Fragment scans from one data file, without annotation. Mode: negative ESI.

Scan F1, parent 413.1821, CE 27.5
Large (>33%): 59.0125,71.0126,73.0282. Medium (8-33%): 83.0126,89.0232,101.0232,113.0234,413.1792. Small (<8%): 85.0282,371.1711.

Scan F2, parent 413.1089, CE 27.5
Large (>33%): 119.0491,163.0392,267.0721. Medium (8-33%): 59.0125,71.0126,85.0282,113.0233,145.0285,249.0612,413.1081.

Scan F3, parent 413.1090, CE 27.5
Large (>33%): 113.0233,119.0492,163.0392,267.0721. Medium (8-33%): 71.0125,75.0075,85.0282,145.0285,249.0613,413.1085.

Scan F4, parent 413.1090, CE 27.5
Large (>33%): 267.0721,413.1090. Medium (8-33%): 113.0233,119.0492,145.0286,163.0391,249.0613. Small (<8%): 59.0125,71.0125,85.0283.

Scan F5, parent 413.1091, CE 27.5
Large (>33%): 267.0722. Medium (8-33%): 59.0125,71.0126,75.0075,85.0283,113.0234,119.0492,145.0286,163.0392,413.1083.

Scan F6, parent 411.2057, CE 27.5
Large (>33%): 96.9589,411.2058. Small (<8%): 59.0125.

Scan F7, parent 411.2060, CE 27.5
Large (>33%): 96.9589,411.2058.

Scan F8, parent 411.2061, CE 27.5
Large (>33%): 96.9589,411.2058.

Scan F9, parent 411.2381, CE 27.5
Large (>33%): 75.0074,135.0289,293.2125. Medium (8-33%): 59.0125,275.2014,294.2151. Small (<8%): 89.0231,195.1385,223.1334.

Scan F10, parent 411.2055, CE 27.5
Large (>33%): 96.9589,411.2057.

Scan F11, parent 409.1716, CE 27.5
Large (>33%): 59.0125,235.1183,367.1608,409.1704. Medium (8-33%): 71.0125,73.0282,85.0282,101.0232,113.0234,161.0446.

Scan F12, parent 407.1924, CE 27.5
Large (>33%): 59.0125.

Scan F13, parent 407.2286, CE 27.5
Large (>33%): 59.0126.

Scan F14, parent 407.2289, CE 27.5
Large (>33%): 59.0125,71.0126,85.0282,89.0232,101.0232,113.0233,407.2293. Medium (8-33%): 73.0282,119.0339,161.0448.

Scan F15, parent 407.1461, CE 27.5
Large (>33%): 59.0125,71.0125,89.0232,101.0232. Medium (8-33%): 73.0283,85.0283,113.0234,119.0339,161.0446,285.1258.

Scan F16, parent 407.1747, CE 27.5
Large (>33%): 338.1047. Medium (8-33%): 59.0125,339.1078. Small (<8%): 69.0332,75.0074,97.0283,295.0497.

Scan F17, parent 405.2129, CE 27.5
Large (>33%): 59.0125,71.0125,85.0282,101.0232,113.0233,161.0446,243.1598. Medium (8-33%): 73.0282,89.0232,405.2136.

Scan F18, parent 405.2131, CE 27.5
Large (>33%): 59.0125.

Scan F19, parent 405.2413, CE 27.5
Large (>33%): 59.0125,291.1961,356.2428.

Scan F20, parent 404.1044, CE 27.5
Large (>33%): 61.9870.

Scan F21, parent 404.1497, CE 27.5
Large (>33%): 128.0343,143.0453,254.0780,272.0888,306.0766. Medium (8-33%): 74.0235,99.0552,160.0065,179.0454,210.0879.

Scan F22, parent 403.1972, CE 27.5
Large (>33%): 59.0125. Small (<8%): 71.0126.

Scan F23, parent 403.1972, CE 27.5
Large (>33%): 59.0125,71.0125,89.0232,101.0232. Medium (8-33%): 71.0489,85.0282,113.0233,119.0339,241.1080,403.1996.

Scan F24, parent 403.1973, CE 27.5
Large (>33%): 59.0125. Medium (8-33%): 329.2336. Small (<8%): 211.1336.

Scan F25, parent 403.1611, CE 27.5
Large (>33%): 59.0125,197.1177,241.1079. Medium (8-33%): 71.0126,89.0231,181.0863. Small (<8%): 101.0231,137.0964,242.1110,343.1180.

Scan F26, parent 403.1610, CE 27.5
Large (>33%): 59.0125,197.1177,241.1080. Medium (8-33%): 71.0126,89.0232,101.0232,113.0233,181.0864,272.1290,332.1509.

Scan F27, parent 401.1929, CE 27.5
Large (>33%): 58.0285,59.0125,71.0125,101.0232,131.0452,286.1659. Medium (8-33%): 85.0282,113.0345,114.0186,155.0453.

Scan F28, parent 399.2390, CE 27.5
Large (>33%): 71.0126,85.0283,113.0233. Medium (8-33%): 57.0333,59.0125,83.0126,87.0439,95.0127,99.0076,399.2389.

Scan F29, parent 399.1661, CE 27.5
Large (>33%): 59.0125,160.0886,175.1120,219.1022. Medium (8-33%): 71.0125,89.0232,101.0231,113.0233,173.0963,399.1671.

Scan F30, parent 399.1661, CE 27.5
Large (>33%): 59.0125. Medium (8-33%): 71.0126,85.0283,113.0233,223.1332. Small (<8%): 89.0232,101.0234,149.0447.

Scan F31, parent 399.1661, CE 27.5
Large (>33%): 59.0125. Small (<8%): 195.0653.

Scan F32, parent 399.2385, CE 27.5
Large (>33%): 71.0125,73.0282,85.0282,87.0439,101.0232,111.0076,113.0233,399.2386. Medium (8-33%): 59.0125,83.0126.

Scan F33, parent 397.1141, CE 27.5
Large (>33%): 113.0233,147.0442,249.0614,397.1136. Medium (8-33%): 59.0125,71.0125,75.0075,85.0283,87.0077,99.0076.

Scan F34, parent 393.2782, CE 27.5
Large (>33%): 53.4285,69.1619,71.5757,116.7207,258.2522,265.6290.

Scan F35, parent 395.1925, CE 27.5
Large (>33%): 59.0125.

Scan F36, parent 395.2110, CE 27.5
Large (>33%): 96.9589,395.2108. Small (<8%): 315.0875.

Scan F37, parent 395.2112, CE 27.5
Large (>33%): 96.9590,395.2108.

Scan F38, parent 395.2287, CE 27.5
Large (>33%): 59.0125,96.9589. Medium (8-33%): 71.0125,85.0283,89.0232,101.0233,113.0232,161.0447,190.9664,335.2078.

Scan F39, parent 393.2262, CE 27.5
Large (>33%): 233.1156,311.2229. Medium (8-33%): 59.0125,139.1120,171.1019,193.0836,211.1340,293.1250,293.2120,393.2246.

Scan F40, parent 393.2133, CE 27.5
Large (>33%): 59.0125. Medium (8-33%): 71.0126,73.0282,89.0232,101.0232,113.0234,119.0340,189.1490,351.2025. Small (<8%): 85.0283.

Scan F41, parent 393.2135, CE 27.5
Large (>33%): 59.0126. Medium (8-33%): 71.0126,85.0283,89.0232,101.0232,113.0234,351.2024. Small (<8%): 73.0282,161.0448,189.1494.

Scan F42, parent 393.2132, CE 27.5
Large (>33%): 59.0125. Medium (8-33%): 71.0126,85.0282,89.0232,101.0233,113.0233,189.1489,351.2024. Small (<8%): 73.0282,333.1931.

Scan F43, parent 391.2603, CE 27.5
Large (>33%): 58.0285,70.0285,96.0079,114.0185,131.0452,373.2498,391.2603. Medium (8-33%): 59.0125,113.0346,374.2528.

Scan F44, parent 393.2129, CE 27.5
Large (>33%): 59.0125.

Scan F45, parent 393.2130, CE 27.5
Large (>33%): 59.0125.

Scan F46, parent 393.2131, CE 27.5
Large (>33%): 59.0125.

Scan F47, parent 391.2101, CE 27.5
Large (>33%): 197.1176,233.1155,309.2072. Medium (8-33%): 59.0125,111.0805,215.1055,234.1191,291.1971,293.1239. Small (<8%): 165.1281.

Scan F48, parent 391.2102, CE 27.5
Large (>33%): 59.0125,262.1187,322.1280,331.1778. Medium (8-33%): 97.0282,99.9245,163.0242,261.1114,309.2073,332.1805.

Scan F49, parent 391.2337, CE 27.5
Large (>33%): 59.0125,71.0125,73.0282,85.0283,101.0232,113.0233,161.0447,391.2340. Medium (8-33%): 83.0126,99.0076.

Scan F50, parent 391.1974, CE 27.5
Large (>33%): 59.0125. Medium (8-33%): 96.9590.

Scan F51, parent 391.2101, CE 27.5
Large (>33%): 59.0126,291.1968,309.2068,313.1783,331.1874. Medium (8-33%): 97.0283,137.0963,171.1022,207.0998,331.1521.

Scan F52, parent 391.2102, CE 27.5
Large (>33%): 59.0125,111.0804,197.1177,219.0997,233.1157,309.2070. Medium (8-33%): 251.1138,291.1966,293.1245,331.1888.

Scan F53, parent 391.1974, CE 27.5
Large (>33%): 59.0125. Medium (8-33%): 311.0564. Small (<8%): 296.0325.

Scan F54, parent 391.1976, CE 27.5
Large (>33%): 59.0125. Medium (8-33%): 71.0126,89.0233,101.0233,113.0235,319.2130,349.1862. Small (<8%): 73.0283,85.0283,187.1337.

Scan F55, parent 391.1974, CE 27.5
Large (>33%): 59.0125,71.0126,101.0233. Medium (8-33%): 73.0282,83.0126,85.0283,89.0232,99.0076,113.0233,161.0447.

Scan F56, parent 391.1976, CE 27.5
Large (>33%): 59.0125,71.0126. Medium (8-33%): 73.0282,85.0283,89.0232,101.0233,113.0234,141.0912,161.0447,349.1866.

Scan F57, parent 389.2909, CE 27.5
Large (>33%): 59.0125,98.1965. Medium (8-33%): 62.2020,68.2071,80.1635,102.7902,113.0959,196.5838,259.6314,331.3812.

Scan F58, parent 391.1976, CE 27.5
Large (>33%): 59.0125. Medium (8-33%): 71.0126,89.0233,101.0233,113.0235,319.2130,349.1862. Small (<8%): 73.0283,85.0283,187.1337.

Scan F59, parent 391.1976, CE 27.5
Large (>33%): 59.0126,71.0126. Medium (8-33%): 73.0283,85.0283,89.0232,101.0233,113.0234,141.0912,161.0447,349.1866.

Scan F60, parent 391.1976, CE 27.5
Large (>33%): 59.0126.

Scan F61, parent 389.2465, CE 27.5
Large (>33%): 80.9639,104.1432,152.9955,207.9473,223.1505,357.9716.

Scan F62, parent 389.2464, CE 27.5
Large (>33%): 59.0125,80.9642,152.9950,284.9866.

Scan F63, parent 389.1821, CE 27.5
Large (>33%): 59.0126.

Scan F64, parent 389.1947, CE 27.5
Large (>33%): 59.0125,209.1178,231.1001,245.1906,289.1810,307.1917. Medium (8-33%): 125.0964,163.1122,185.1175,291.1966.

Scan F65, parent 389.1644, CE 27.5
Large (>33%): 389.1645. Medium (8-33%): 59.0125. Small (<8%): 93.0335,132.9807,174.9917,223.9995,263.0225,343.1234,345.1385,347.1523.

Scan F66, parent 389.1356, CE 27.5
Large (>33%): 280.0854,295.1089,313.1195,327.1352,339.0988,357.1093,389.1355. Medium (8-33%): 59.0126,71.0126,371.1239.

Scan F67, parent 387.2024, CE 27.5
Large (>33%): 59.0125,71.0125,89.0232,101.0232,113.0233,119.0339. Medium (8-33%): 73.0282,85.0283,161.0447,387.2037.

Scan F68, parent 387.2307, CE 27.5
Large (>33%): 59.0125,71.0127,197.1755,324.7823. Medium (8-33%): 50.0232,200.9348.

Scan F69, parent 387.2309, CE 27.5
Large (>33%): 59.0125. Medium (8-33%): 57.0728,101.0230,199.0311,223.7608,295.6848.

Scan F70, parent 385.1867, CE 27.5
Large (>33%): 71.0126,85.0283,101.0232,113.0233,161.0446. Medium (8-33%): 59.0125,73.0282,83.0126,99.0075,174.0162.

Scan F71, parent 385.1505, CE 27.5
Large (>33%): 59.0125,142.9977,174.0162,223.1335,267.1237. Medium (8-33%): 72.9918,99.0076,112.9870,173.0087,211.1335.

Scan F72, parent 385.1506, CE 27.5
Large (>33%): 59.0125.

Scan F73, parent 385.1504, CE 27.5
Large (>33%): 59.0125,135.0289. Medium (8-33%): 75.0075,174.0161,211.1337,223.1333,267.1235,385.1498. Small (<8%): 72.9917,142.9980.

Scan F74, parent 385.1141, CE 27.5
Large (>33%): 85.0283. Medium (8-33%): 57.0333,119.0492,129.0184,147.0290,163.0393,191.0188,209.0297. Small (<8%): 59.0125.

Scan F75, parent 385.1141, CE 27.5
Large (>33%): 121.0284. Medium (8-33%): 59.0125,71.0126,85.0282,113.0234,153.0912,263.0770,385.1130. Small (<8%): 89.0232,101.0232.

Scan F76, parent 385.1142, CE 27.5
Large (>33%): 59.0125,85.0282,135.0441,249.0613,385.1128. Medium (8-33%): 71.0126,75.0074,89.0232,113.0233,135.0290.

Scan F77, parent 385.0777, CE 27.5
Large (>33%): 85.0283,209.0297. Medium (8-33%): 57.0333,59.0125,71.0125,147.0291,191.0191. Small (<8%): 129.0185,134.0367,223.0606.

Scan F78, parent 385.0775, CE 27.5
Large (>33%): 85.0283. Medium (8-33%): 57.0333,129.0185,147.0288,191.0190,209.0301. Small (<8%): 59.0126,71.0126,134.0363.

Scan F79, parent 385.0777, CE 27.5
Large (>33%): 85.0283. Medium (8-33%): 57.0332,147.0291,191.0190. Small (<8%): 59.0126,71.0125,111.0079,129.0184,209.0302.

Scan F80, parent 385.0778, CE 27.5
Large (>33%): 85.0283. Medium (8-33%): 57.0333,147.0287,191.0191,209.0299. Small (<8%): 59.0125,71.0125,111.0078,129.0183,134.0365.

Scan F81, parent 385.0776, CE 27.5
Large (>33%): 85.0282. Medium (8-33%): 57.0333,59.0125,147.0289,191.0190,209.0298. Small (<8%): 111.0077,129.0183,134.0364.

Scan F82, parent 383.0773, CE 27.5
Large (>33%): 121.0285. Medium (8-33%): 191.0343,291.1966,295.0609,309.2070,311.0930,313.0719,339.0867,383.0768. Small (<8%): 225.0553.

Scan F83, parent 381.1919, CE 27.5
Large (>33%): 337.2022,381.1922. Medium (8-33%): 59.0125. Small (<8%): 69.0333,71.0125,73.0282,137.0963,193.0503,273.1856,338.2055.

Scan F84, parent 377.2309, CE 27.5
Large (>33%): 295.2278,317.2097. Medium (8-33%): 59.0125,95.0490,195.1384,277.2173,296.2307. Small (<8%): 278.1134,318.2130,361.2001.

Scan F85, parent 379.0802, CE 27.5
Large (>33%): 96.9589,239.0347,282.0535,297.0768. Medium (8-33%): 254.0584,267.0298,298.0801. Small (<8%): 195.0443,211.0388,283.0565.

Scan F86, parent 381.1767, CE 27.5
Large (>33%): 59.0125.

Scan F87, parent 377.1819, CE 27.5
Large (>33%): 59.0125. Medium (8-33%): 146.0812. Small (<8%): 71.0127.

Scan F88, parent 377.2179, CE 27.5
Large (>33%): 59.0125. Medium (8-33%): 71.0126,85.0283,101.0232,113.0234,161.0447,297.0768,335.2076. Small (<8%): 89.0232,282.0535.

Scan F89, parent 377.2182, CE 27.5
Large (>33%): 59.0125. Medium (8-33%): 71.0126,85.0282,101.0233,161.0447,335.2077. Small (<8%): 73.0282,89.0231,113.0233.

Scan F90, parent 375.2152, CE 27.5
Large (>33%): 293.2123. Medium (8-33%): 59.0125,185.1174,294.2158,315.1940.

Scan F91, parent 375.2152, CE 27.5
Large (>33%): 59.0125,171.1018,275.2017,293.2124,315.1940. Medium (8-33%): 121.1012,276.2051,278.1133,294.2164,375.2119.

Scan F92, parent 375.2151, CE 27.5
Large (>33%): 95.0490,278.1135,293.2123. Medium (8-33%): 59.0125,195.1383,223.1333,246.1240,294.2159,315.1937,338.1208.

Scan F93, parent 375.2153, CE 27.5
Large (>33%): 59.0125,293.2124,315.1941. Medium (8-33%): 113.0960,171.1021,275.2016,294.2155,316.1962,375.2133. Small (<8%): 121.1014.

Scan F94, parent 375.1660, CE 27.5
Large (>33%): 255.0886. Medium (8-33%): 59.0125,71.0126,89.0232,101.0233,212.0825,241.0729. Small (<8%): 119.0339,256.0927,375.1705.

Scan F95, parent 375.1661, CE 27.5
Large (>33%): 183.1384,227.1285. Medium (8-33%): 55.0176,59.0125,75.0075,147.0291,165.0397,165.1277,375.1657. Small (<8%): 228.1317.

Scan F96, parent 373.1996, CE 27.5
Large (>33%): 291.1967. Medium (8-33%): 59.0125,165.1277,247.2066,292.1999,313.1784. Small (<8%): 273.1861,373.1998.

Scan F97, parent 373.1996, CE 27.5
Large (>33%): 291.1966,313.1784. Medium (8-33%): 59.0125,121.1012,125.0962,185.1175,245.1912,292.1995,314.1826. Small (<8%): 207.0995.

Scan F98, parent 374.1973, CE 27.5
Large (>33%): 109.0158,374.1971. Medium (8-33%): 68.9968,99.0076,314.1763. Small (<8%): 83.0001,94.0650,96.9920,217.0019,286.1812.

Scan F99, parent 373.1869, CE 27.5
Large (>33%): 59.0125. Medium (8-33%): 71.0126. Small (<8%): 73.0283,89.0232,101.0231,113.0234.

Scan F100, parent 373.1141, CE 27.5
Large (>33%): 153.0185,168.0421. Medium (8-33%): 137.9950,154.0266,169.0499. Small (<8%): 109.9998,125.0234,139.0027,167.0343.

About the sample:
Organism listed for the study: Sesbania cannabina
Acquired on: Q Exactive
Title: Reference metabolome of Sesbania cannabina, several tissues, redundant spectra removed
